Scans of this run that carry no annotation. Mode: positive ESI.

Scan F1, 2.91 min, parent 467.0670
Mass	int
291.0300	9999
293.0318	4958
160.9738	4309
159.9803	2641
465.2712	2602
325.0338	2276
175.0309	1910
389.0609	1830
397.1913	1748
320.1331	1708

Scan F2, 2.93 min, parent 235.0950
Mass	int
235.0942	9999
132.0455	1949
207.0436	1225
156.1469	1125
174.9962	1000
118.0837	950
159.0813	950
219.0628	950
199.9236	875
210.9837	875

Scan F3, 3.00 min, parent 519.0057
Mass	int
498.4912	9999
507.4915	5014
391.0584	2396
510.0026	2300
395.4874	1661
292.1705	1629
442.5020	1598
510.5064	1598
480.9478	1533
319.0161	1406

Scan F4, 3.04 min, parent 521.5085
Mass	int
507.5001	9999
498.4947	5283
367.0282	2536
516.5073	1821
95.0157	1791
416.1316	1612
310.9852	1553
221.0870	1522
317.1149	1462
295.1485	1373

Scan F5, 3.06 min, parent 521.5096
Mass	int
507.4965	9999
498.4950	2595
451.4870	1712
168.9841	1511
344.1119	1335
311.9526	1184
349.9707	1184
235.9862	1108
355.7122	1083
363.1163	1058

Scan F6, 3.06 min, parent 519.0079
Mass	int
507.5002	9999
498.4922	5947
508.0010	2440
514.5927	1855
451.4780	1649
511.5685	1649
299.9279	1615
234.8769	1546
440.1978	1546
498.5410	1546

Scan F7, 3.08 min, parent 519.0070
Mass	int
498.4923	9999
507.5006	5527
510.0048	2394
324.9933	1725
371.9593	1725
498.9930	1725
411.8945	1655
447.0216	1549
218.1837	1514
490.1672	1514

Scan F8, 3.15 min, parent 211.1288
Mass	int
149.0627	9999
105.0347	7089
211.1314	6664
194.0878	4411
156.1367	3430
187.0069	2287
192.0758	1797
123.0523	1535
150.0565	1503
195.7672	1503

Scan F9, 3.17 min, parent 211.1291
Mass	int
149.0590	9999
211.1307	3120
105.0326	1254
156.1378	555
202.1277	484
199.1140	452
150.0617	444
110.0005	420
138.1292	397
195.1242	389

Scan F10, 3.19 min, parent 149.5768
Mass	int
105.0284	9999
145.0760	7615
141.0749	5354
147.0709	5000
133.0149	4878
118.0272	4524
131.9315	4402
132.0036	3926
128.0196	3690
147.0462	3452

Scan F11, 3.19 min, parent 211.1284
Mass	int
149.0615	9999
105.0339	3398
171.1092	1327
161.0356	1044
113.9681	938
166.0756	938
99.0019	903
126.9946	796
144.0793	761
129.0970	673

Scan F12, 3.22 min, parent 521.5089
Mass	int
507.4984	9999
498.4914	5693
499.0018	3510
516.4999	2715
505.0317	2119
508.0002	1854
248.9159	1755
176.9945	1722
190.9530	1722
236.9949	1390

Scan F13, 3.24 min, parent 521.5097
Mass	int
507.4965	9999
498.4944	6230
508.0031	5073
451.4946	1929
467.3173	1810
353.0783	1306
445.1458	1276
141.0276	1216
224.9947	1187
339.1207	1187

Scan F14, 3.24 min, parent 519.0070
Mass	int
507.4996	9999
498.4995	3906
267.2152	1116
499.9956	1116
374.0877	1093
143.0935	1023
304.9380	953
267.0090	930
311.9119	930
357.0700	930

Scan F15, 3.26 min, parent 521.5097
Mass	int
507.4935	9999
498.4899	5766
339.1128	3242
479.1247	2297
507.9965	2297
197.1297	2252
436.1224	2252
437.2578	2071
497.1421	1937
516.5038	1892

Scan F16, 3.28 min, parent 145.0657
Mass	int
145.0651	9999
84.9589	1356
122.0168	1080
104.0106	1038
98.1077	975
130.9994	953
111.8686	911
126.9526	763
140.0644	742
118.9358	699

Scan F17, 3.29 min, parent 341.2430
Mass	int
341.2451	9999
154.1236	6767
171.1483	5092
323.2292	4182
245.0686	2281
170.1177	2129
339.1982	2129
172.1530	2053
271.0787	2015
324.2390	1977

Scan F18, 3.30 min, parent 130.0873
Mass	int
130.0868	9999
88.9541	1243
98.9737	919
94.0281	810

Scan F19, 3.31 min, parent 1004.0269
Mass	int
943.9900	9999
944.9770	3610
80.9485	1977
357.2456	1518
261.1051	1461
775.8811	1232
787.3665	1203
423.0081	1117
427.1757	1117
466.7077	1089

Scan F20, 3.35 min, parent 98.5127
Mass	int
87.0014	9999
96.0097	7709
97.0079	3542
81.9377	3332
80.9700	1771

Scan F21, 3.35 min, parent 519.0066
Mass	int
507.4979	9999
498.4892	3381
507.9877	1849
480.0400	1216
499.7785	1216
389.9747	1192
209.0951	1022
305.1803	1022
475.2495	1022
166.0892	997

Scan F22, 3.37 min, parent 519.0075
Mass	int
498.4980	9999
507.4952	8578
225.1547	2369
508.0058	2322
450.2363	2275
377.9664	2037
499.0015	1896
250.8172	1848
321.0535	1848
354.9791	1800

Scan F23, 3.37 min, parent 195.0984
Mass	int
135.0483	9999
152.0410	8307
123.0413	7290
151.0378	6608
139.1134	6270
133.9281	5932
171.0676	5932
170.9659	5591
101.0957	5424
134.1078	5254

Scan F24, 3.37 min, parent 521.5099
Mass	int
507.4967	9999
498.4965	4895
519.2258	3820
480.5000	2959
199.0220	2330
343.1858	2330
442.5011	1937
519.2877	1701
509.9974	1623
499.0206	1518

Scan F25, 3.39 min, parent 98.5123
Mass	int
96.0089	9999
87.0038	6518
77.9999	3222
83.0004	1391
86.0208	1318
88.0031	1208

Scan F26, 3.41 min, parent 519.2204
Mass	int
498.4934	9999
519.2276	5834
507.4924	5117
395.4852	3452
229.9263	2976
349.9202	1904
459.2253	1786
499.1934	1745
358.9985	1706
204.0982	1627

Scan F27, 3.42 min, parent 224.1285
Mass	int
224.1297	9999
149.0252	1167
212.0054	1046
200.1033	1026
178.0560	805
182.9834	765
121.0285	745
177.0487	724
81.0696	704
99.0882	704

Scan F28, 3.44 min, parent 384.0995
Mass	int
384.0967	9999
217.0056	3000
367.2725	1562
171.0324	1438
85.0628	1374
214.9115	1374
244.0564	1282
286.1873	1250
135.0048	1188
147.1185	1125

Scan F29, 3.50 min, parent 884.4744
Mass	int
334.1815	9999
843.9761	3547
141.1040	2903
762.4315	2903
844.9951	2810
237.1237	2766
672.8806	2719
429.9097	2673
404.3087	2396
632.6710	2396

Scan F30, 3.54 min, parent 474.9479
Mass	int
233.1288	9999
185.1686	8974
375.2393	6410
86.0992	6284
87.0957	5771
271.1540	5771
120.0783	5258
240.9306	5126
211.1476	4870
253.1342	4870

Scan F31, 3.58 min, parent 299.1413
Mass	int
299.1428	9999
285.1197	2585
191.1089	1793
279.2152	1793
234.1802	1759
242.9913	1655
190.9888	1586
140.9961	1551
194.0962	1517
200.1044	1483

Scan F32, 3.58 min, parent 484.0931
Mass	int
291.0343	9999
293.0318	6113
158.9768	4074
160.9727	3811
159.0308	2018
292.0375	1806
294.0372	1224
141.0189	1121
467.0662	1063
145.0645	1031

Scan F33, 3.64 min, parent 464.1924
Mass	int
288.1606	9999
464.1899	5195
203.0704	4716
289.1614	2337
137.0581	824
171.0375	412

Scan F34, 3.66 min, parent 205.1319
Mass	int
205.1295	9999
163.1182	1555
178.1205	1047
146.1070	785
147.9796	704
172.0242	687
144.9930	638
96.0560	622
195.0686	605
163.0016	589

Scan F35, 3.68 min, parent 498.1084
Mass	int
291.0362	9999
293.0333	8832
160.9720	4555
158.9776	4194
145.0639	4072
469.0749	2339
292.0393	2097
432.4307	2016
107.0492	1896
298.9614	1896

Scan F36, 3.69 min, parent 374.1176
Mass	int
374.1169	9999
149.0733	3325
341.1298	2252
194.0833	1621
308.9262	1483
189.0272	1428
226.1843	1346
139.0641	1291
343.0832	1291
117.9982	1153

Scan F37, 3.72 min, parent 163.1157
Mass	int
163.1133	9999
130.0111	1966
107.0176	1833
125.0002	1800
122.0108	1766
149.0620	1766
145.1067	1600
127.0928	1400
140.0597	1333
127.0096	1300

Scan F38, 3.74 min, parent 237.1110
Mass	int
237.1130	9999
178.0925	2389
177.0926	2035
175.0353	1947
194.9446	1947
188.9171	1858
195.1391	1858
124.0340	1814
106.9856	1770
100.9409	1637

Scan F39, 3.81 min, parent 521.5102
Mass	int
498.4931	9999
507.5013	8378
321.9222	2610
91.0557	2095
405.1832	1897
85.0282	1817
295.8517	1817
467.5498	1817
481.1433	1817
341.9433	1778

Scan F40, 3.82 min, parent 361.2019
Mass	int
361.1988	9999
248.0459	2434
315.1940	2285
163.1117	1947
342.1462	1910
281.1381	1835
309.7068	1835
249.1551	1760
166.0732	1686
122.0452	1573

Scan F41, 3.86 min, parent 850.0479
Mass	int
807.9990	9999
850.0474	2700
809.0003	1360
227.9294	575
276.9736	490
256.9692	484
319.9358	464
810.0171	405
675.9921	392
259.9703	379

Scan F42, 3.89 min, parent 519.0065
Mass	int
498.4916	9999
507.5049	6699
464.0420	4089
217.1079	2710
507.4577	2710
237.0347	2265
316.9056	2168
184.9014	2020
187.9391	2020
205.0780	2020

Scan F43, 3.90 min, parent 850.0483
Mass	int
807.9990	9999
809.0037	2065
675.9908	1686
850.0554	1551
233.9827	932
299.9276	820
319.9364	679
155.0017	552
810.0037	514
246.9263	492

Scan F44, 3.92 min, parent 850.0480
Mass	int
808.0018	9999
850.0447	2522
808.9969	1974
810.0253	714
543.9510	617
676.0051	598
175.9894	540
359.9422	540
245.9393	463
675.9724	456

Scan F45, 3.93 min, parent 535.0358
Mass	int
535.0355	9999
302.9910	7475
348.9772	2942
301.9812	2464
188.0698	2027
319.9976	1411
154.9365	1193
444.5097	1034
142.0706	1014
211.0796	954

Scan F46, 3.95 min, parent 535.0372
Mass	int
535.0356	9999
302.9893	6991
348.9871	4963
183.9558	4924
301.9792	3532
305.0908	2218
125.0963	2106
188.0813	1992
347.9732	1992
302.9536	1918

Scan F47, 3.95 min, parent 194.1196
Mass	int
194.1179	9999
110.0719	2012
142.0091	1195
125.0754	1166
121.1045	1137
150.0240	1137
135.1198	1108
150.8981	1108
190.1284	991
116.0066	962

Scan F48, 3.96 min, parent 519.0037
Mass	int
507.4995	9999
498.4917	5043
507.9953	2171
519.0045	1774
516.9816	1590
406.8360	1467
156.0795	1315
365.8985	1315
371.0674	1315
312.1411	1284

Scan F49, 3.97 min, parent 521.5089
Mass	int
507.4957	9999
498.4940	7284
498.9952	2561
508.0007	2439
518.9598	1647
232.1342	1616
175.9946	1525
321.9324	1463
281.1000	1433
225.0509	1402

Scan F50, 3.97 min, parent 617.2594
Mass	int
480.2133	9999
227.9254	7211
540.0059	6240
289.9373	5878
267.9459	5209
351.9558	4423
274.9338	4362
225.9309	4121
477.9845	3940
481.2292	3940

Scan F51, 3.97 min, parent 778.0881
Mass	int
693.9967	9999
225.9340	3332
736.0367	3112
333.1091	1322
434.0400	1322
771.3642	1267
778.0783	1267
294.1461	1240
538.7150	1212
260.0966	1130

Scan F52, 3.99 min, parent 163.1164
Mass	int
163.1137	9999
145.1079	6874
137.0555	5170
127.0996	4602
117.0768	3921
139.9867	2842
148.0778	2671
149.0620	2500
79.0225	2273
145.0655	2215

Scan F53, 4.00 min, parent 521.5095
Mass	int
507.4996	9999
498.4974	3820
507.9935	2156
350.2311	2126
313.2029	1551
274.0521	1437
437.6877	1407
498.9876	1407
285.2356	1322
360.1432	1322

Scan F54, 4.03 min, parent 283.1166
Mass	int
283.1142	9999
81.0696	3045
207.0240	3045
83.0839	2874
254.8407	2701
269.2494	2471
221.1576	2413
138.9824	2299
198.9512	2299
151.9736	2184

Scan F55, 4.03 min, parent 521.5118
Mass	int
498.4942	9999
507.4939	3440
507.6835	2398
266.9410	2217
267.0970	2126
499.4940	2126
297.1519	2036
477.8211	2036
507.9914	2036
257.0209	1855

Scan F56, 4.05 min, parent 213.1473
Mass	int
213.1451	9999
162.0094	1520
84.9603	1294
143.9983	1252
154.0874	1211
200.0998	986
149.9431	945
109.1030	862
154.9868	862
132.9287	780

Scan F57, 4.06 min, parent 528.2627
Mass	int
528.2631	9999
197.0830	4709
407.2198	1479
309.2571	1150
414.2961	1120
355.2628	1070
453.2243	750
157.1039	740
162.1144	650
443.4214	610

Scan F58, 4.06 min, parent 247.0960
Mass	int
237.0871	9999
109.1042	8727
178.1189	8179
161.0565	7820
173.0085	7638
112.0617	7090
178.0125	6907
179.0096	6907
205.0119	6907
162.9036	6548

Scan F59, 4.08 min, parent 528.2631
Mass	int
197.0811	9999
528.2676	2300
198.0857	1606
335.1856	1222
336.1915	826
309.2601	657
414.3003	452
430.2943	436
182.0562	390
237.1155	385

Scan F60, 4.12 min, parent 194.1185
Mass	int
194.1163	9999
174.9596	2619
89.0703	1531
135.0450	1293
183.0303	1293
135.0910	1258
109.9924	1224
151.0791	1190
176.9516	986
133.9264	952

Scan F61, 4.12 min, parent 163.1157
Mass	int
163.1172	9999
133.0683	1772
145.1063	1772
149.0616	1507
103.0658	1428
130.0636	1402
145.0949	1402
137.0540	1323
139.9848	1217
99.0622	1138

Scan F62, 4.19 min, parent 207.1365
Mass	int
207.1378	9999
191.0670	994
180.0820	931
164.1181	652
165.9366	612
167.0704	533
179.0757	533
196.0764	453
205.0800	446
131.0595	382

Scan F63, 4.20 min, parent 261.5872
Mass	int
192.0767	9999
207.0898	6274
142.0436	5693
193.0870	5317
145.0677	4892
200.1080	4201
189.0148	3564
225.0627	3457
186.0612	3244
169.0686	3137

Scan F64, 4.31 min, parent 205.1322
Mass	int
205.1348	9999
178.1197	3332
84.9602	2035
187.1162	931
162.9247	909
182.0350	844
77.0061	779
123.0768	779
162.0081	736
176.9886	693

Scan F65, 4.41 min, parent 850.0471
Mass	int
807.9995	9999
850.0533	1401
808.9959	1183
675.9856	964
228.9106	914
431.9418	638
696.0080	594
175.9893	488
299.9293	388
247.9341	375

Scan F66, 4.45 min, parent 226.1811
Mass	int
226.1832	9999
84.9605	1670
121.1005	1306
95.0843	1285
180.1729	1263
143.9932	1242
181.1577	1199
207.1778	1006
202.8841	985
86.0942	878

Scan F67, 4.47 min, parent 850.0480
Mass	int
808.0013	9999
809.0027	1628
850.0477	1164
243.9407	743
675.9797	695
228.9075	613
245.9347	586
299.9279	497
814.8661	490
246.9201	449

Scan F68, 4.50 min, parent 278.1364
Mass	int
278.1376	9999
245.1164	904
215.0072	792
210.0627	775
81.0705	743
152.8627	662
80.9487	646
216.9608	614
135.9414	582
259.0546	582

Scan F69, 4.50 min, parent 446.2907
Mass	int
446.2870	9999
93.0741	1850
353.2533	1786
142.9394	1753
177.1344	1559
352.9782	1559
412.2845	1526
124.0780	1493
337.1787	1493
158.0811	1461

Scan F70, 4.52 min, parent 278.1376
Mass	int
278.1404	9999
160.9745	1738
124.9950	431
211.1333	431
229.0822	431
147.0135	376
248.0681	368
104.9058	352
130.0745	337
98.9762	321

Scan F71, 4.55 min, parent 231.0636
Mass	int
231.0661	9999
137.1375	2300
143.0070	1672
175.0644	1672
211.0654	1533
149.0148	1498
191.0337	1498
195.1211	1498
212.1956	1498
149.1306	1394

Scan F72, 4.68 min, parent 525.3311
Mass	int
184.0748	9999
525.3328	4699
125.0006	823
185.0813	444

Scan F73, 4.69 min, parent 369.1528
Mass	int
369.1572	9999
255.2106	3115
202.1066	2671
107.0847	2568
95.0863	2534
199.1516	2261
133.1009	2157
165.0537	2088
209.1322	1952
350.1801	1918

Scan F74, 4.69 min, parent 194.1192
Mass	int
194.1212	9999
135.0451	4882
177.0160	2204
192.1262	1693
135.0006	1575
175.0920	1417
143.9743	1221
131.9981	1102
140.0358	1102
138.0503	945

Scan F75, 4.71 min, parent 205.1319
Mass	int
205.1343	9999
178.1313	1377
93.0724	1047
131.0022	1019
146.9984	964
99.0064	909
143.9848	881
147.0551	826
151.9708	799
135.1094	771

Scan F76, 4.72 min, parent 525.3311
Mass	int
184.0747	9999
525.3330	3762
124.9998	593
185.0749	542

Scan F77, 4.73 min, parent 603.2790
Mass	int
603.2781	9999
589.2322	4875
590.2546	4074
427.2512	3950
184.1004	3642
582.3337	3210
121.1052	3086
465.0403	3086
497.1705	3086
326.9490	2964

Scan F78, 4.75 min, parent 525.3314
Mass	int
184.0754	9999
525.3305	3156
523.3178	1086
357.0193	900
498.4934	785
125.0002	743
254.0279	657
400.9997	600
440.0530	586
159.1170	557

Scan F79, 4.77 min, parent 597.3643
Mass	int
504.2656	9999
510.2837	2846
595.3029	2771
522.2733	2585
505.2737	2434
450.2250	1872
554.0238	1872
491.1933	1835
184.0768	1760
424.2528	1610

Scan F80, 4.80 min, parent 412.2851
Mass	int
171.1158	9999
109.1064	9888
337.2471	8330
321.2572	7222
173.1354	6666
266.1731	5887
227.1746	5442
251.1926	5442
149.1354	5000
129.0704	4888

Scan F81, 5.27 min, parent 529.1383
Mass	int
325.0608	9999
307.0486	4030
269.0339	2624
326.0630	1737
207.0348	1543
225.0462	1297
189.0236	1247
243.0585	987
251.0222	887
343.0802	865

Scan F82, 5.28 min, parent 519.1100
Mass	int
315.0327	9999
269.0338	7284
225.0433	6865
333.0406	6171
243.0593	6074
335.0356	5112
519.1052	5112
189.0234	4741
317.0302	3776
251.0255	3383

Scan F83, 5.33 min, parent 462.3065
Mass	int
286.2759	9999
268.2642	8319
226.2544	3235
245.0777	2815
287.2799	1518
353.1148	1288
149.0243	1152
227.2660	803
269.2687	779
177.0532	739

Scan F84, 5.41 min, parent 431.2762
Mass	int
431.2796	9999
207.0904	4040
190.0658	1593
306.1726	1400
416.3096	1302
235.0966	862
178.0792	774
289.1366	722
392.2867	678
245.0786	643

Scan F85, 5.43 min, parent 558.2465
Mass	int
142.9389	9999
558.2438	7880
438.2992	4160
439.2965	3257
357.2782	1964
460.2792	1628
160.9474	1601
556.2085	1499
321.2788	1473
335.2179	1421

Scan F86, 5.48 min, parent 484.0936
Mass	int
158.9776	9999
275.0422	6606
160.9749	5624
277.0381	4377
276.0430	3396
210.0623	2971
141.0145	1990
245.0782	1538
279.0332	1485
173.0172	1326

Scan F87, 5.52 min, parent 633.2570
Mass	int
633.2505	9999
299.1407	3957
245.0775	3166
458.2872	2876
440.2887	2707
456.3079	2291
193.8605	2084
337.1104	2084
502.6729	2084
222.9037	1999

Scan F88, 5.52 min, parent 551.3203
Mass	int
526.9930	9999
184.0757	9223
279.0556	5351
104.1122	5283
527.4913	4929
120.0895	4577
539.0023	4013
548.9733	4013
498.4998	3872
384.1974	3733

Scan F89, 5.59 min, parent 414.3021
Mass	int
414.3047	9999
158.0840	2340
215.1804	2052
135.1153	1930
76.0412	1611
189.1670	1033
333.2299	973
251.1875	866
176.9297	821
197.1421	760

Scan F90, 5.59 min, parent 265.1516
Mass	int
254.1481	9999
263.1548	8754
208.1207	8125
168.0203	6874
239.1153	6410
205.1301	5940
203.1091	5781
133.1011	5314
161.1337	5314
229.1962	4844

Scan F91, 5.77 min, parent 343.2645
Mass	int
81.0704	9999
149.1361	9265
233.1535	8294
193.1229	7197
207.0336	6341
166.9544	6219
339.2010	5244
301.0728	4755
325.2410	4755
341.2322	4755

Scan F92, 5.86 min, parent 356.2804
Mass	int
356.2836	9999
85.0292	2729
333.0423	1950
346.1706	1950
220.9421	1915
313.1162	1701
335.0756	1701
207.0452	1631
263.1984	1595
251.0277	1525

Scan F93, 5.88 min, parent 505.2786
Mass	int
505.2753	9999
329.2476	5844
330.2469	1205
279.0370	913
224.0851	694
392.1319	438
363.2879	420
217.0307	402
253.8093	384
331.2534	365

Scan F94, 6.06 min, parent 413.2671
Mass	int
413.2728	9999
324.1866	1065
133.1081	978
125.0274	870
313.1686	870
355.0757	870
194.0837	826
245.0877	826
123.0440	804
297.0689	804

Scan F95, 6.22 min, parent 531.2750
Mass	int
119.0857	9999
531.2750	1665
263.1277	1301
120.0898	1183
133.0654	1136
118.0880	529
397.2041	484
135.0811	410

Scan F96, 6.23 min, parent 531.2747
Mass	int
119.0858	9999
531.2769	1924
133.0644	1413
263.1304	1341
120.0892	890
118.0878	669
397.1992	646
111.0458	416
135.0793	398
217.1252	372

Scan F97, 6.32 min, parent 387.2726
Mass	int
387.2729	9999
225.0446	258
177.0334	210
379.0166	202
199.1478	193
229.2001	184
207.0826	180
211.1408	180
221.0571	180
190.8500	171

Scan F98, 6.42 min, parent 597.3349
Mass	int
184.0740	9999
185.0765	2087
597.3419	1565
124.9989	931
163.0164	646
395.2283	646
134.0042	584
88.0394	559
233.0258	559
357.2778	559

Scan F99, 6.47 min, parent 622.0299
Mass	int
622.0285	9999
540.0045	1126
337.1070	1006
558.0217	822
477.9882	612
267.9437	475
351.9570	464
247.9385	334
227.9231	327
225.9319	321

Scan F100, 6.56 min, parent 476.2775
Mass	int
476.2751	9999
335.2635	5810
458.2755	3078
173.0175	1999
216.0597	1618
459.2712	1555
335.3121	1492
116.0838	1428
230.8835	1396
359.2903	1365

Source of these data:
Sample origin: Homo sapiens
MS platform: maXis 4G
Preparation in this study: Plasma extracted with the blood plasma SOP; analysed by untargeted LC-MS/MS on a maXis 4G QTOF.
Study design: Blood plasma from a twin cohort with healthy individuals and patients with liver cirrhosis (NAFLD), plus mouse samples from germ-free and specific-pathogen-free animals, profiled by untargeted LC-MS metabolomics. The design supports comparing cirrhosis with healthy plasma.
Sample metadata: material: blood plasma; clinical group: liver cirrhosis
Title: Nobel twin study blood plasma
Repository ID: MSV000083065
